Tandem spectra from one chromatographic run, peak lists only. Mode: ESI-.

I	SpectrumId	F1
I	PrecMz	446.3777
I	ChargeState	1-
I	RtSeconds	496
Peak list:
(122.875,6)
(162.839,33)
(163.076,266)
(177.094,7)
(215.832,74)
(333.277,8)
(428.366,9)
(446.377,999)

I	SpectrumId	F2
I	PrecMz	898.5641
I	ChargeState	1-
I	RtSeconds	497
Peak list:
(68.099,197)
(78.958,172)
(257.227,233)
(275.207,170)
(301.218,999)
(329.250,553)
(702.727,349)

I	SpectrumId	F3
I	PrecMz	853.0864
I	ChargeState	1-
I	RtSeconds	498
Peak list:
(60.931,137)
(60.934,110)
(78.958,140)
(277.218,999)
(278.223,206)
(301.218,101)
(301.708,168)
(307.228,578)
(701.530,106)
(853.085,520)

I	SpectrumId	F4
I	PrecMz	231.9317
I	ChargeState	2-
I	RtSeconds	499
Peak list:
(99.925,907)
(100.933,349)
(115.920,562)
(116.928,479)
(129.935,300)
(142.944,324)
(143.951,473)
(175.942,999)
(186.934,445)
(187.941,546)

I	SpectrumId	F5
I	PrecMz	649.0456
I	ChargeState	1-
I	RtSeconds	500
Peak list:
(60.934,29)
(301.703,42)
(335.241,16)
(347.013,24)
(367.020,15)
(387.029,17)
(435.022,201)
(580.048,16)
(629.037,30)
(649.047,999)

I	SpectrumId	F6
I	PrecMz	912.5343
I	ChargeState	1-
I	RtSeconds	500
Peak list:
(74.988,180)
(89.005,184)
(283.243,521)
(297.171,195)
(301.701,359)
(327.233,999)
(481.005,201)
(667.284,208)
(701.537,350)
(796.652,231)

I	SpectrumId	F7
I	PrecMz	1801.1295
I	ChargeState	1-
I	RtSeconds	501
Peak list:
(152.276,83)
(168.044,82)
(195.241,65)
(215.064,999)
(283.242,242)
(327.233,713)
(328.236,90)
(862.543,130)
(921.092,73)
(1131.757,85)

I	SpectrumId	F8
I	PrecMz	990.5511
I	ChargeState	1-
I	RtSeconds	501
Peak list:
(112.985,999)
(318.235,130)
(474.842,138)
(703.327,213)

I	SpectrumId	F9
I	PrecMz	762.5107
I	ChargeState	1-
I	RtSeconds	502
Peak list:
(78.958,184)
(168.042,140)
(215.039,526)
(224.070,100)
(253.218,999)
(257.228,189)
(275.202,142)
(277.218,305)
(279.234,148)
(301.218,616)

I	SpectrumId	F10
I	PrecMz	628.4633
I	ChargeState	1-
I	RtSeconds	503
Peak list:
(52.004,15)
(60.932,28)
(79.957,32)
(89.861,15)
(362.238,999)
(414.081,15)
(628.465,134)

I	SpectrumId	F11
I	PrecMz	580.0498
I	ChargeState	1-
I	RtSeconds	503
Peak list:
(60.938,10)
(60.942,18)
(294.041,9)
(301.712,23)
(367.035,81)
(491.048,16)
(511.047,11)
(559.037,20)
(560.041,24)
(580.050,999)

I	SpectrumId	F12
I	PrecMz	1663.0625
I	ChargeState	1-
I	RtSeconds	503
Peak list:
(277.218,999)
(278.219,216)
(283.242,301)
(301.215,232)
(327.234,718)
(328.237,184)
(338.327,133)
(474.262,174)
(541.917,193)
(711.885,455)

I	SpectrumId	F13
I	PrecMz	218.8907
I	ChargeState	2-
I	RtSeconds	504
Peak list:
(60.817,213)
(154.992,127)
(170.987,243)
(174.990,493)
(175.037,188)
(178.992,361)
(190.992,227)
(198.982,316)
(199.000,489)
(215.459,999)

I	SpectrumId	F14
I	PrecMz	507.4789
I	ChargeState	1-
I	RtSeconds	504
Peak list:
(105.903,14)
(301.703,35)
(311.710,16)
(386.991,19)
(507.479,999)

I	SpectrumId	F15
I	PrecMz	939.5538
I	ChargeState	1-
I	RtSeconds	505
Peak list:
(154.902,496)
(163.026,466)
(167.966,526)
(171.966,487)
(301.710,999)
(635.124,438)

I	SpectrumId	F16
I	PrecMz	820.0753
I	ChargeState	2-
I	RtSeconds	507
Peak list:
(60.932,366)
(60.935,186)
(121.436,181)
(122.198,191)
(135.284,179)
(281.248,597)
(283.245,214)
(327.233,306)
(702.578,397)
(820.081,999)

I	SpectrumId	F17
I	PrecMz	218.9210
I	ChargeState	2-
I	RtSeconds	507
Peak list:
(60.580,212)
(132.990,239)
(160.842,327)
(170.987,432)
(174.990,999)
(175.038,294)
(178.993,695)
(190.992,286)
(198.983,606)
(199.000,883)

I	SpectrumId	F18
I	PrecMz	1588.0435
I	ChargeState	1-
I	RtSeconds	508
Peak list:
(118.979,95)
(120.785,98)
(168.189,97)
(277.218,999)
(283.241,258)
(327.235,677)
(474.266,164)
(710.765,302)
(744.266,98)
(784.502,161)

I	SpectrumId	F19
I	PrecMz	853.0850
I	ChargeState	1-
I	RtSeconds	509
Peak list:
(60.934,338)
(66.902,175)
(78.958,191)
(213.016,183)
(225.196,161)
(277.217,703)
(278.222,151)
(327.234,539)
(701.750,338)
(853.095,999)

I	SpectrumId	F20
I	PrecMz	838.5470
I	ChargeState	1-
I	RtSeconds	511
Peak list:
(60.932,189)
(78.958,373)
(148.935,113)
(168.042,151)
(279.233,205)
(283.244,327)
(301.220,159)
(303.233,999)
(327.233,607)
(702.124,134)

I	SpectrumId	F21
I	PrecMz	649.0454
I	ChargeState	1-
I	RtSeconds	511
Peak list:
(60.938,20)
(60.941,24)
(213.015,26)
(327.005,22)
(367.019,17)
(435.021,171)
(501.014,16)
(530.376,17)
(629.041,28)
(649.046,999)

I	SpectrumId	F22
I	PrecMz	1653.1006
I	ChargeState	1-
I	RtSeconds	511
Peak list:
(116.531,206)
(168.042,210)
(277.218,358)
(279.233,999)
(280.236,213)
(301.215,811)
(303.232,393)
(327.228,270)
(712.476,607)
(789.533,340)

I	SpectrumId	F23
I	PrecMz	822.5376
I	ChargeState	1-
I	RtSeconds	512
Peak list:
(59.013,377)
(60.941,566)
(227.202,631)
(253.218,904)
(277.218,999)
(279.234,463)
(301.219,707)
(315.232,363)
(711.985,657)
(712.135,379)

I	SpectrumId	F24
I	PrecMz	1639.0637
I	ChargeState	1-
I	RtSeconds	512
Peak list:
(140.011,214)
(196.038,124)
(283.243,563)
(284.244,191)
(301.660,249)
(327.234,999)
(328.234,292)
(834.504,151)
(936.335,115)
(1466.196,122)

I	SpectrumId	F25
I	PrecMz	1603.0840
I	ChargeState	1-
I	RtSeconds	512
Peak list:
(253.216,644)
(277.218,999)
(279.231,380)
(301.216,248)
(301.653,522)
(303.232,360)
(698.228,163)
(711.670,504)
(778.005,179)

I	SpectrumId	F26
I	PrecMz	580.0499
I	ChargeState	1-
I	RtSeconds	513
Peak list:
(59.013,19)
(60.932,14)
(60.936,24)
(367.034,92)
(471.032,10)
(491.045,13)
(511.036,12)
(559.038,15)
(560.043,16)
(580.051,999)

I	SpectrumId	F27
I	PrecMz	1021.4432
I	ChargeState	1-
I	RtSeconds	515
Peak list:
(78.958,937)
(196.038,535)
(234.930,187)
(280.976,182)
(308.972,284)
(478.051,169)
(543.184,219)
(573.198,999)
(702.825,267)
(758.691,177)

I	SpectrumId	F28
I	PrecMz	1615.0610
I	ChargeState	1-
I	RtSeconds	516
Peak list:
(140.012,126)
(196.038,114)
(283.244,528)
(284.244,179)
(301.652,188)
(327.234,999)
(328.237,317)
(524.283,95)
(712.636,255)
(834.516,84)

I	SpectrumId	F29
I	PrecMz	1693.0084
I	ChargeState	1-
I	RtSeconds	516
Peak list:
(140.012,246)
(218.994,348)
(283.244,589)
(284.245,114)
(327.233,999)
(328.236,290)
(383.126,91)
(524.280,192)
(834.518,135)
(1348.371,109)

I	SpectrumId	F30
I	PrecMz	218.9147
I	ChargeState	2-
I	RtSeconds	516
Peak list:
(60.584,172)
(132.990,194)
(142.992,224)
(170.987,449)
(174.990,999)
(175.037,284)
(178.993,611)
(190.992,343)
(198.983,571)
(199.000,872)

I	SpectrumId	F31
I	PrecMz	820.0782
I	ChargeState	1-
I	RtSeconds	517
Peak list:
(60.932,363)
(60.935,351)
(141.905,177)
(279.236,212)
(335.259,240)
(386.978,194)
(692.338,205)
(701.251,345)
(820.082,999)

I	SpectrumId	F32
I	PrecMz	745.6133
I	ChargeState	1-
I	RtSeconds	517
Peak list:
(60.845,236)
(60.848,106)
(64.592,113)
(75.645,90)
(154.115,93)
(215.304,275)
(215.330,999)
(279.234,147)

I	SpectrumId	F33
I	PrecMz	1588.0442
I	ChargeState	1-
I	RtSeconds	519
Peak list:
(140.011,128)
(170.219,105)
(276.027,111)
(283.243,482)
(327.234,999)
(340.260,105)
(711.460,290)
(882.064,126)

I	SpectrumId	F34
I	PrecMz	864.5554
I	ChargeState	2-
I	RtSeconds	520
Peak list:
(329.246,802)
(435.025,690)
(436.022,538)
(685.567,551)
(701.714,663)
(701.831,999)
(832.428,681)
(849.141,609)
(1038.416,660)
(1323.598,577)

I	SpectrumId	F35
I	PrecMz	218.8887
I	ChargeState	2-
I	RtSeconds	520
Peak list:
(60.584,136)
(132.990,170)
(158.893,172)
(170.987,305)
(174.990,999)
(175.036,307)
(178.993,735)
(190.992,353)
(198.981,676)
(199.001,552)

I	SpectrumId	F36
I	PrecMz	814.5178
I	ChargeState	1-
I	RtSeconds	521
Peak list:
(60.931,139)
(60.935,134)
(78.958,198)
(168.043,235)
(277.218,939)
(279.233,999)
(301.218,586)
(303.234,542)
(305.249,562)
(701.750,135)

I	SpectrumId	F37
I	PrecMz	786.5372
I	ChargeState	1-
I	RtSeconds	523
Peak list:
(60.932,92)
(78.958,128)
(140.011,67)
(239.201,74)
(241.218,930)
(277.218,999)
(277.250,72)
(279.234,96)
(303.232,179)
(329.249,394)

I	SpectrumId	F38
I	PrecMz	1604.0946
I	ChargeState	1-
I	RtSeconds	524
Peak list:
(168.043,48)
(277.218,740)
(279.234,999)
(279.268,53)
(301.704,70)
(640.989,28)
(642.488,28)
(701.667,40)
(764.528,282)
(1088.215,28)

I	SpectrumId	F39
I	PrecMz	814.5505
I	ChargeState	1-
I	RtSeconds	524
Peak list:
(60.931,227)
(78.958,245)
(168.043,229)
(224.070,171)
(277.217,806)
(279.234,991)
(301.218,826)
(301.704,237)
(303.233,999)
(305.249,879)

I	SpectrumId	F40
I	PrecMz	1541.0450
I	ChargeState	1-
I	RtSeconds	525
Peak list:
(277.217,840)
(278.220,226)
(279.234,980)
(280.236,202)
(301.219,855)
(301.709,363)
(303.234,999)
(304.237,269)
(702.920,240)
(761.496,227)

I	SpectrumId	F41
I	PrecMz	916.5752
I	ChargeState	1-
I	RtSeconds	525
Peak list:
(73.100,202)
(78.958,284)
(112.985,412)
(283.244,428)
(301.219,359)
(321.244,908)
(327.235,999)
(702.090,449)

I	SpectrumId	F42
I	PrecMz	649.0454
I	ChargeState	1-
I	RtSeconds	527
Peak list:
(60.930,37)
(213.015,36)
(347.015,20)
(367.017,29)
(387.024,19)
(418.236,19)
(435.022,209)
(580.055,23)
(629.042,41)
(649.046,999)

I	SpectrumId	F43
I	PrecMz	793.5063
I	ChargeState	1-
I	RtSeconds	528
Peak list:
(59.013,110)
(60.934,226)
(78.958,258)
(152.994,455)
(281.249,999)
(301.218,924)
(301.709,185)
(329.249,101)
(702.030,140)
(793.499,130)

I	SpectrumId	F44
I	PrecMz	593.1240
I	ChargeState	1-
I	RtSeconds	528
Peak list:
(60.933,70)
(89.042,999)
(163.061,68)
(264.988,37)
(340.983,262)
(375.273,40)
(413.022,61)
(415.001,87)
(431.034,148)
(593.126,488)

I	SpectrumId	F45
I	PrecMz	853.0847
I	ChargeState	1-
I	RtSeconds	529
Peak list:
(60.889,190)
(61.988,128)
(213.015,109)
(215.152,999)
(215.177,138)
(277.218,272)
(278.222,285)
(279.228,113)
(305.252,140)
(853.088,678)

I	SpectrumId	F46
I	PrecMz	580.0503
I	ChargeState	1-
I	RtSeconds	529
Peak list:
(51.914,7)
(60.933,18)
(102.939,9)
(198.040,8)
(367.035,95)
(471.031,14)
(491.048,15)
(559.039,23)
(560.044,22)
(580.050,999)

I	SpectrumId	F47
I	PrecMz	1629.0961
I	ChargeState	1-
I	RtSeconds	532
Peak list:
(255.233,999)
(275.201,475)
(279.232,815)
(280.235,363)
(301.716,217)
(321.870,217)
(327.233,424)
(712.178,585)
(814.541,298)
(1275.725,245)

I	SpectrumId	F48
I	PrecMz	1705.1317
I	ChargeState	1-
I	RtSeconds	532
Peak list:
(279.233,999)
(280.234,219)
(283.242,119)
(301.652,229)
(327.234,390)
(712.140,119)
(712.282,161)
(814.544,204)
(815.544,194)
(1552.150,97)

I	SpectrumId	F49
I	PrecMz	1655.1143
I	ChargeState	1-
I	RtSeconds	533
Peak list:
(275.200,515)
(277.216,384)
(279.234,999)
(280.235,160)
(281.247,512)
(283.240,163)
(301.708,538)
(327.232,284)
(712.035,151)
(712.216,159)

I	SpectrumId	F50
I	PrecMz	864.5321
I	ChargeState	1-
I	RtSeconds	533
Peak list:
(60.931,999)
(213.016,573)
(458.764,371)
(472.447,418)
(480.520,428)
(702.122,599)
(826.894,400)

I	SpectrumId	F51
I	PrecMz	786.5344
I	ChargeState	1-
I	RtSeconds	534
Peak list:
(60.934,212)
(78.958,193)
(140.011,169)
(241.217,843)
(257.228,135)
(277.218,999)
(301.219,510)
(301.705,245)
(303.233,688)
(305.248,471)

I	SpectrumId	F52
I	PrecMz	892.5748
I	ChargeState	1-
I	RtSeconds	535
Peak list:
(71.055,72)
(78.958,133)
(112.985,157)
(132.904,94)
(231.212,85)
(275.202,999)
(277.221,115)
(349.276,570)
(711.004,176)
(832.537,109)

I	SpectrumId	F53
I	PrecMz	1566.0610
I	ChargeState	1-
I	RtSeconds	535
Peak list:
(140.012,89)
(255.230,65)
(275.200,78)
(277.218,710)
(279.234,999)
(301.219,89)
(303.231,243)
(305.246,77)
(711.131,178)
(870.805,66)

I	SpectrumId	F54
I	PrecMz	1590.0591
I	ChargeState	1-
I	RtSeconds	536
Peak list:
(177.467,152)
(279.231,154)
(283.242,398)
(301.655,360)
(303.232,831)
(327.233,999)
(329.247,491)
(568.805,140)
(711.428,433)
(766.380,165)

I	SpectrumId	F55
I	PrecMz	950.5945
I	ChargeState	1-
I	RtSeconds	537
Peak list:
(78.958,344)
(168.042,168)
(169.912,156)
(229.196,186)
(283.244,549)
(314.866,138)
(327.233,999)
(355.265,738)
(526.923,156)
(711.834,525)

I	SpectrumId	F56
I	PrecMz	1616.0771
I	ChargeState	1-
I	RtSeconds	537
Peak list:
(140.012,188)
(196.039,157)
(283.242,415)
(303.232,431)
(305.249,210)
(327.234,999)
(329.249,607)
(699.057,151)
(711.758,443)
(836.536,247)

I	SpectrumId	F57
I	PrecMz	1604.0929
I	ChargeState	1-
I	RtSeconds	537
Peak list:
(255.232,108)
(275.203,999)
(277.216,128)
(279.231,218)
(281.249,711)
(300.668,94)
(303.232,107)
(327.233,111)
(711.816,224)
(764.531,314)

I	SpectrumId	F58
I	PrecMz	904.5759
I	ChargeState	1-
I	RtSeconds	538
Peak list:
(78.958,227)
(157.204,92)
(168.042,145)
(257.228,212)
(301.218,999)
(327.235,133)
(329.251,101)
(335.260,990)
(710.515,300)
(899.562,85)

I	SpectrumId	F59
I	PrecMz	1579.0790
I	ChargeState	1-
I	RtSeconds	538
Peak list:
(109.472,103)
(139.781,110)
(175.671,132)
(255.232,369)
(275.202,999)
(276.204,256)
(281.247,406)
(488.081,113)
(701.948,186)
(712.190,149)

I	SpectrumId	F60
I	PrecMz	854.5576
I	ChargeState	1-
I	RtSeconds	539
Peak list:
(60.932,108)
(78.958,84)
(152.997,47)
(168.045,42)
(279.234,999)
(303.231,59)
(307.229,418)
(563.402,37)
(701.866,71)
(794.539,50)

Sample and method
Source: Danio rerio
Acquired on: Thermo Q Exactive HF-X Orbitrap
Study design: Lipidomics of skeletal muscle from zebrafish lacking Tango2, a gene mutated in human episodic rhabdomyolysis, compared with wild-type siblings. The study asks how Tango2 deficiency alters glycerolipid composition at the basal state.
Preparation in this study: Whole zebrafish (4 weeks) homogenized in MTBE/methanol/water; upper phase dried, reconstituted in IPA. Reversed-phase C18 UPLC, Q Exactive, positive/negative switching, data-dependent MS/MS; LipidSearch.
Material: muscle
Genotype: wild type
Time: 4 weeks
Method: reversed phase C18, positive/negative switching, lipidomics
Title: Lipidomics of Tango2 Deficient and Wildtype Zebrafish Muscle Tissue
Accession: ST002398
